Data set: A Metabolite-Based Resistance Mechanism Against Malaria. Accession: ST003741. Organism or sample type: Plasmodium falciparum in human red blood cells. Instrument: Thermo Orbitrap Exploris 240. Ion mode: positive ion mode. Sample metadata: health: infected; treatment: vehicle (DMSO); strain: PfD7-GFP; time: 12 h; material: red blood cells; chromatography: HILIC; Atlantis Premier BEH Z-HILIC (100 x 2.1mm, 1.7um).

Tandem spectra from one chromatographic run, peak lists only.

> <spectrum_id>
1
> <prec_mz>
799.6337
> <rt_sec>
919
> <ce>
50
Ion m/z | Int.
:-: | :-:
553.3103 | 616
654.3603 | 874
767.4484 | 999

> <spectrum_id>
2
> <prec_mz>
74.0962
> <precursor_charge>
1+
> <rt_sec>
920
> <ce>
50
Ion m/z | Int.
:-: | :-:
46.0651 | 106
74.0964 | 999

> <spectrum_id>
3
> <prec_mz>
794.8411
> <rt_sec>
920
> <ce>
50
Ion m/z | Int.
:-: | :-:
509.4247 | 999

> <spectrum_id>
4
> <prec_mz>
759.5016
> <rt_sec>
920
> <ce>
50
Ion m/z | Int.
:-: | :-:
1020.5540 | 803
3463.1379 | 999

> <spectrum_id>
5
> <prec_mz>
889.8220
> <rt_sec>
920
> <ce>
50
Ion m/z | Int.
:-: | :-:
521.6692 | 556
553.3112 | 599
654.3577 | 999
690.1034 | 458
749.4553 | 755
767.4497 | 761
809.8808 | 474
885.5033 | 571

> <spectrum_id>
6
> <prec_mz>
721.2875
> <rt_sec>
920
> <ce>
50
Ion m/z | Int.
:-: | :-:
720.0878 | 899
721.1495 | 999
953.0577 | 615
2112.1240 | 724

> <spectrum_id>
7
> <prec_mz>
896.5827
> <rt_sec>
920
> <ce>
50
Ion m/z | Int.
:-: | :-:
615.6608 | 999

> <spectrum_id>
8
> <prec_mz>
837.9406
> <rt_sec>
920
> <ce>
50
Ion m/z | Int.
:-: | :-:
110.0712 | 999
129.1029 | 487
392.0905 | 518
471.8640 | 465

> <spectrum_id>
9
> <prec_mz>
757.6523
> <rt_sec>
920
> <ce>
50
Ion m/z | Int.
:-: | :-:
654.3577 | 999
737.4215 | 546
755.4025 | 693

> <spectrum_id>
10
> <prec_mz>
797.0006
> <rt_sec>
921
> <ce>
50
Ion m/z | Int.
:-: | :-:
466.2777 | 335
467.1853 | 368
494.2711 | 220
524.2455 | 303
538.2319 | 326
553.3103 | 548
554.3003 | 274
636.8478 | 243
637.3162 | 334
654.3581 | 930
655.3605 | 418
708.3537 | 229
726.3785 | 264
767.4402 | 999
768.4526 | 411
772.4243 | 244
772.9221 | 237
777.9145 | 225

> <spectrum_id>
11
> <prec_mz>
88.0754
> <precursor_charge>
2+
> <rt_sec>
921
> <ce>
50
Ion m/z | Int.
:-: | :-:
43.0179 | 301
43.7609 | 104
70.0653 | 544
71.0491 | 102
84.4331 | 97
88.0755 | 999

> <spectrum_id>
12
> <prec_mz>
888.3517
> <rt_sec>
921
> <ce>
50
Ion m/z | Int.
:-: | :-:
92.9474 | 258
110.0711 | 999
120.0809 | 398
129.1027 | 392
341.8254 | 258
592.7744 | 338

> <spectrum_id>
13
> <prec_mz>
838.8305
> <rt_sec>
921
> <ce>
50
Ion m/z | Int.
:-: | :-:
415.9744 | 799
416.0508 | 778
425.8401 | 835
442.5256 | 888
443.5374 | 910
451.2558 | 778
453.7180 | 822
494.2804 | 886
528.7115 | 731
543.1452 | 999
578.5057 | 776
626.9288 | 769
641.3258 | 898
655.9986 | 850
833.4240 | 822

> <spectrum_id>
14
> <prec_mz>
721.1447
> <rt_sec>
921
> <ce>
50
Ion m/z | Int.
:-: | :-:
400.9324 | 786
410.7811 | 879
411.5929 | 875
429.5274 | 985
522.8373 | 820
582.6080 | 970
630.8185 | 846
653.1651 | 894
685.0432 | 832
719.0548 | 999

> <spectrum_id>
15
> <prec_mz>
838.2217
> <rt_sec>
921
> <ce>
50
Ion m/z | Int.
:-: | :-:
110.0708 | 999
397.9786 | 512
456.8054 | 468
627.2899 | 494
644.5089 | 569

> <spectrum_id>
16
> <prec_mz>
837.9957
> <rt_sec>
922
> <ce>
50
Ion m/z | Int.
:-: | :-:
412.1306 | 687
422.0752 | 707
441.5503 | 702
445.9838 | 643
457.5661 | 671
471.7017 | 735
482.0005 | 690
502.4044 | 624
540.4186 | 784
580.0128 | 630
691.7322 | 715
708.2089 | 779
786.6890 | 999
790.6946 | 660
796.5239 | 723
810.1049 | 643
819.3915 | 693

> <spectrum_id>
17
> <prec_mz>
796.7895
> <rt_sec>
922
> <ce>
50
Ion m/z | Int.
:-: | :-:
400.1639 | 277
425.2219 | 252
467.1907 | 398
497.2157 | 226
524.2450 | 293
538.2216 | 285
553.3119 | 367
554.2904 | 242
637.3148 | 319
654.3613 | 832
655.3620 | 463
656.3790 | 278
749.4430 | 397
750.4355 | 229
767.4399 | 999
768.4362 | 325
772.4280 | 266
793.4334 | 253

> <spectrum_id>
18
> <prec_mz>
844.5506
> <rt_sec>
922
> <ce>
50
Ion m/z | Int.
:-: | :-:
612.3892 | 995
749.4530 | 999

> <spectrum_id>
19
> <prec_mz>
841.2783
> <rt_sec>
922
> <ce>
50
Ion m/z | Int.
:-: | :-:
400.1609 | 209
467.1885 | 253
524.2491 | 265
528.2479 | 204
538.2277 | 285
553.3103 | 387
621.3483 | 273
637.3323 | 304
654.3584 | 999
655.3635 | 313
656.3644 | 229
749.4422 | 217
750.4227 | 263
767.4421 | 956
768.4467 | 296
772.4284 | 272
795.4004 | 234
820.4820 | 330

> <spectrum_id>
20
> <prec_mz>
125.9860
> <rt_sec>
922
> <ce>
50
Ion m/z | Int.
:-: | :-:
45.6748 | 501
55.2424 | 499
56.3046 | 485
65.4893 | 456
71.5799 | 417
75.1885 | 402
84.9597 | 999
90.3668 | 535
106.8983 | 449

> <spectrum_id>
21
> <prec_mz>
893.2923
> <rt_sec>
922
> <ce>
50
Ion m/z | Int.
:-: | :-:
654.3556 | 888
767.4412 | 999
866.5092 | 729
888.6018 | 558

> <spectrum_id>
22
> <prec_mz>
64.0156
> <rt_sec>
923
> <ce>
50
Ion m/z | Int.
:-: | :-:
54.7333 | 999

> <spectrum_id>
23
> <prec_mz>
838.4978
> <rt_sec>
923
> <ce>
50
Ion m/z | Int.
:-: | :-:
110.0714 | 999
120.0816 | 347
129.1030 | 430
306.8334 | 289

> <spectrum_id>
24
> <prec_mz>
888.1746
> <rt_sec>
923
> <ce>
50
Ion m/z | Int.
:-: | :-:
110.0712 | 999
110.1078 | 222
120.0808 | 397
129.1029 | 391

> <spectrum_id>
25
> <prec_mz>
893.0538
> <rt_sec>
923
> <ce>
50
Ion m/z | Int.
:-: | :-:
577.3272 | 675
693.3849 | 999
767.4479 | 819

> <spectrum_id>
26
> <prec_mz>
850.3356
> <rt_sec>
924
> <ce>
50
Ion m/z | Int.
:-: | :-:
633.4013 | 798
685.6775 | 833
692.6257 | 999
767.4407 | 860

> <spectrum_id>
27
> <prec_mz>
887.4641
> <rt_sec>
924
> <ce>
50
Ion m/z | Int.
:-: | :-:
110.0715 | 999
392.7530 | 341
438.6711 | 334
453.4360 | 345
738.0243 | 372
790.6799 | 377

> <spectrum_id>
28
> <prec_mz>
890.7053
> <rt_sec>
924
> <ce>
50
Ion m/z | Int.
:-: | :-:
400.1625 | 220
467.1887 | 278
524.2496 | 271
546.2606 | 234
553.3101 | 352
554.2925 | 244
637.3367 | 364
654.3560 | 999
655.3613 | 267
749.4407 | 303
750.4250 | 223
767.4407 | 944
768.4479 | 352
772.9301 | 228
813.4166 | 220
820.4885 | 376
866.5187 | 284
867.5146 | 274

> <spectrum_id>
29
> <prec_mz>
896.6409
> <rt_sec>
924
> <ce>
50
Ion m/z | Int.
:-: | :-:
553.3032 | 697
654.3601 | 999
862.9156 | 674
894.5206 | 826

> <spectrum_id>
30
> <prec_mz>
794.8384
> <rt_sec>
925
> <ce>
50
Ion m/z | Int.
:-: | :-:
511.2211 | 999

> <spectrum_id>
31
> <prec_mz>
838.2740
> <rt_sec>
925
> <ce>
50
Ion m/z | Int.
:-: | :-:
110.0715 | 999
129.1024 | 296
191.0600 | 244
277.2024 | 291

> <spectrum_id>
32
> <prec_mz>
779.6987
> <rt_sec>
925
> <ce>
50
Ion m/z | Int.
:-: | :-:
509.8339 | 999
532.1158 | 934

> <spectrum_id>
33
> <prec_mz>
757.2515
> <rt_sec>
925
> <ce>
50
Ion m/z | Int.
:-: | :-:
467.1870 | 576
553.3090 | 462
608.3379 | 348
636.8439 | 399
638.3528 | 300
645.8627 | 398
654.3597 | 999
664.3571 | 356

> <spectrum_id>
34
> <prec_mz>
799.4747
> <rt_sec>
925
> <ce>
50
Ion m/z | Int.
:-: | :-:
524.2480 | 521
767.4471 | 999

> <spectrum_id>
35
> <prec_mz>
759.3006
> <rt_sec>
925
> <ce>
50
Ion m/z | Int.
:-: | :-:
502.8900 | 999
727.3837 | 854

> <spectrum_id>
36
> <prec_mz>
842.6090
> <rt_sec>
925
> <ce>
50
Ion m/z | Int.
:-: | :-:
412.0377 | 756
422.8458 | 794
590.7018 | 945
767.4476 | 999

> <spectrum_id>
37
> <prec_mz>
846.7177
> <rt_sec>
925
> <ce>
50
Ion m/z | Int.
:-: | :-:
980.8907 | 900
1054.5767 | 879
1391.7396 | 700
2220.4709 | 866
3332.4192 | 814
5474.7925 | 999

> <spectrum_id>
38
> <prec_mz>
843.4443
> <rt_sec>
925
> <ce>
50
Ion m/z | Int.
:-: | :-:
553.3119 | 760
641.0886 | 693
654.3597 | 807
685.3410 | 610
711.3172 | 671
742.3482 | 840
841.1857 | 999

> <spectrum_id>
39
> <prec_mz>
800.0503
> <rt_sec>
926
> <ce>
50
Ion m/z | Int.
:-: | :-:
654.3676 | 999

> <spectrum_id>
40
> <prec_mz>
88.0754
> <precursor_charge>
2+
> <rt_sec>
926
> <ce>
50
Ion m/z | Int.
:-: | :-:
43.0179 | 336
57.1446 | 83
60.0686 | 83
70.0652 | 464
88.0757 | 999
158.2215 | 90

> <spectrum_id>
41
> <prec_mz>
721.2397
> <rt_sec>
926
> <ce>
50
Ion m/z | Int.
:-: | :-:
507.2775 | 904
533.7921 | 999

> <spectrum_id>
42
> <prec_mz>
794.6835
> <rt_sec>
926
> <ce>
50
Ion m/z | Int.
:-: | :-:
409.9049 | 999
487.3913 | 834
711.8848 | 921

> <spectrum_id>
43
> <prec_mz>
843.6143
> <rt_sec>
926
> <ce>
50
Ion m/z | Int.
:-: | :-:
416.9574 | 420
654.3549 | 999
734.4073 | 405
742.8911 | 428
767.4540 | 582
803.3965 | 440

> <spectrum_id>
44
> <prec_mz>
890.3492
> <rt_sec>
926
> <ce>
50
Ion m/z | Int.
:-: | :-:
412.2186 | 291
445.2093 | 257
467.1903 | 282
553.3085 | 469
577.3257 | 247
654.3589 | 999
655.3600 | 268
749.4448 | 300
767.4402 | 947
768.4443 | 422
772.4233 | 370
772.9309 | 255
795.4122 | 253
813.4266 | 255
820.4865 | 262
821.4805 | 259
866.4963 | 317
888.4581 | 235

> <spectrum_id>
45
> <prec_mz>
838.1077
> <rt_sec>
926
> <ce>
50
Ion m/z | Int.
:-: | :-:
110.0713 | 999
111.0595 | 373

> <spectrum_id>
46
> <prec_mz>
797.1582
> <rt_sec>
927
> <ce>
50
Ion m/z | Int.
:-: | :-:
400.1624 | 253
445.2103 | 236
467.1887 | 367
524.2484 | 228
538.2257 | 375
553.3105 | 615
621.3492 | 254
637.3369 | 360
654.3601 | 999
655.3617 | 487
693.3846 | 402
693.8931 | 215
724.3887 | 238
749.4390 | 327
759.9133 | 290
767.4402 | 935
768.4462 | 453
772.4333 | 232

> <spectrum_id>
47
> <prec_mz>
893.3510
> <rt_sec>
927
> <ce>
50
Ion m/z | Int.
:-: | :-:
767.4478 | 999
840.4600 | 902

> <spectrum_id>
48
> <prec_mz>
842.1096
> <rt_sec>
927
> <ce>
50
Ion m/z | Int.
:-: | :-:
400.1586 | 547
467.1872 | 360
525.2522 | 349
553.3068 | 603
635.3345 | 306
654.3630 | 999
693.3900 | 430
727.4038 | 330
749.4408 | 589
750.4412 | 439
767.4464 | 923
768.4576 | 416
772.4271 | 682
772.9362 | 473
775.4125 | 323
839.4473 | 392

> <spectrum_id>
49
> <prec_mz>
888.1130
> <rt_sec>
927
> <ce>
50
Ion m/z | Int.
:-: | :-:
578.5102 | 999
781.2482 | 934

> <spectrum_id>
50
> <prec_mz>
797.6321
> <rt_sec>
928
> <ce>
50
Ion m/z | Int.
:-: | :-:
467.1877 | 405
476.2584 | 344
524.2438 | 388
553.3148 | 368
554.2850 | 256
612.3915 | 263
631.3340 | 301
636.8445 | 336
637.3296 | 291
654.3613 | 999
655.3621 | 489
686.8798 | 254
693.3829 | 253
749.4327 | 356
750.4357 | 292
754.4203 | 252
767.4460 | 862
768.4269 | 368

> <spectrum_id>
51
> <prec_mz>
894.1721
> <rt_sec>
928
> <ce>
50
Ion m/z | Int.
:-: | :-:
767.4451 | 999

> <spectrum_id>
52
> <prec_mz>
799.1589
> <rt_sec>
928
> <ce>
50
Ion m/z | Int.
:-: | :-:
767.4315 | 999

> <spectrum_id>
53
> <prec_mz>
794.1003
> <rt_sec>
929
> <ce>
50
Ion m/z | Int.
:-: | :-:
110.0714 | 999
192.1463 | 594
248.0832 | 681
592.4520 | 669

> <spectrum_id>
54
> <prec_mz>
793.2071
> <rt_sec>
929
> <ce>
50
Ion m/z | Int.
:-: | :-:
128.4068 | 739
138.4616 | 767
197.1216 | 747
204.3409 | 734
322.8896 | 999
357.8361 | 750

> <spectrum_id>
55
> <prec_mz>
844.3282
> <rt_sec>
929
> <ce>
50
Ion m/z | Int.
:-: | :-:
654.3580 | 999
661.2947 | 696

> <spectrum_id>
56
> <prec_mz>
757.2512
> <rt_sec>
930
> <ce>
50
Ion m/z | Int.
:-: | :-:
435.3935 | 271
467.1830 | 315
524.2446 | 331
553.3135 | 557
554.3044 | 425
637.3332 | 510
654.3572 | 999
655.3635 | 623
693.0315 | 371
754.9984 | 350

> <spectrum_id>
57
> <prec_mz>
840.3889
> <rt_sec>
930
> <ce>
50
Ion m/z | Int.
:-: | :-:
544.0629 | 628
553.3123 | 649
574.2777 | 618
654.3679 | 999
767.4501 | 806

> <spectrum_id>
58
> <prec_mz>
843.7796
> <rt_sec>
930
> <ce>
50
Ion m/z | Int.
:-: | :-:
553.3022 | 861
563.2712 | 500
566.2994 | 661
654.3638 | 999
767.4504 | 669

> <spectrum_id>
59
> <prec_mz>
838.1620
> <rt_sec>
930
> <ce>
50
Ion m/z | Int.
:-: | :-:
1205.7780 | 648
3083.7327 | 999

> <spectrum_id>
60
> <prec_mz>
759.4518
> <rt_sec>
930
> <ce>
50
Ion m/z | Int.
:-: | :-:
523.0380 | 838
755.3984 | 999

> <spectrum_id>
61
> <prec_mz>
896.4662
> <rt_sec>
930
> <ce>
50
Ion m/z | Int.
:-: | :-:
586.3016 | 518
654.3611 | 999
767.4571 | 771
803.6472 | 687
831.1860 | 675
890.6041 | 825

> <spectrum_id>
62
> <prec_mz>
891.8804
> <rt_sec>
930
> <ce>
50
Ion m/z | Int.
:-: | :-:
400.7608 | 407
417.4827 | 390
423.9888 | 446
654.3627 | 999
767.4532 | 541
773.4220 | 602

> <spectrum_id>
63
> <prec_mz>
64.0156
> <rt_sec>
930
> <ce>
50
Ion m/z | Int.
:-: | :-:
45.2765 | 929
61.6813 | 999

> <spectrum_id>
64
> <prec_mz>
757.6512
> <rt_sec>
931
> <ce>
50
Ion m/z | Int.
:-: | :-:
417.2177 | 480
467.1855 | 684
528.2407 | 700
654.3575 | 999

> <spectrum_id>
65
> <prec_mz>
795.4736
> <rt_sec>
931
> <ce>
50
Ion m/z | Int.
:-: | :-:
110.0714 | 999
117.9892 | 368
169.1435 | 358
311.0241 | 392
381.9404 | 377

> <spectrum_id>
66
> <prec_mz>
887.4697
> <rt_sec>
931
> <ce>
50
Ion m/z | Int.
:-: | :-:
110.0714 | 999
120.0808 | 788
129.1024 | 531
155.0618 | 294
157.8591 | 356
189.2248 | 300
247.2202 | 364
368.0504 | 307
407.1102 | 337
567.2416 | 387
680.6614 | 335

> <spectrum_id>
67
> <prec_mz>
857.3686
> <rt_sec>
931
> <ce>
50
Ion m/z | Int.
:-: | :-:
517.1041 | 804
541.3371 | 870
855.2826 | 999

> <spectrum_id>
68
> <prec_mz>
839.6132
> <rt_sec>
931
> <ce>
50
Ion m/z | Int.
:-: | :-:
102.0988 | 133
110.0711 | 999
120.0814 | 328
129.1026 | 307
267.9177 | 135
273.3156 | 113
329.2181 | 124
337.9271 | 119
638.8127 | 125
676.0034 | 153

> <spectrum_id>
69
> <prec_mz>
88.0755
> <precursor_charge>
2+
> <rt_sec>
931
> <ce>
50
Ion m/z | Int.
:-: | :-:
42.2640 | 107
43.0177 | 169
48.2020 | 83
51.0676 | 90
51.3337 | 88
70.0650 | 513
88.0755 | 999

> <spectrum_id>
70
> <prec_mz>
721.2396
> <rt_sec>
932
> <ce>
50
Ion m/z | Int.
:-: | :-:
721.3870 | 999
1726.7412 | 779
3830.7920 | 932

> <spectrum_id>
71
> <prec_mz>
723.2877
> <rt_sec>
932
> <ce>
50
Ion m/z | Int.
:-: | :-:
83.0603 | 263
84.0807 | 798
86.0962 | 627
110.0710 | 999
120.0811 | 388
129.1023 | 287

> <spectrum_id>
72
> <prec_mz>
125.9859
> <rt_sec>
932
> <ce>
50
Ion m/z | Int.
:-: | :-:
40.3353 | 581
49.1401 | 648
64.7365 | 450
84.9598 | 999
108.0448 | 622

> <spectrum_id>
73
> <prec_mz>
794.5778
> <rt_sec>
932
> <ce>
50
Ion m/z | Int.
:-: | :-:
84.0807 | 999
110.0720 | 862
307.1954 | 559
552.4628 | 610
633.0829 | 578

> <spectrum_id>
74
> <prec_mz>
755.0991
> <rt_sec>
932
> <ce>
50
Ion m/z | Int.
:-: | :-:
83.6904 | 624
121.6975 | 663
123.4218 | 688
228.4335 | 999
484.2190 | 773
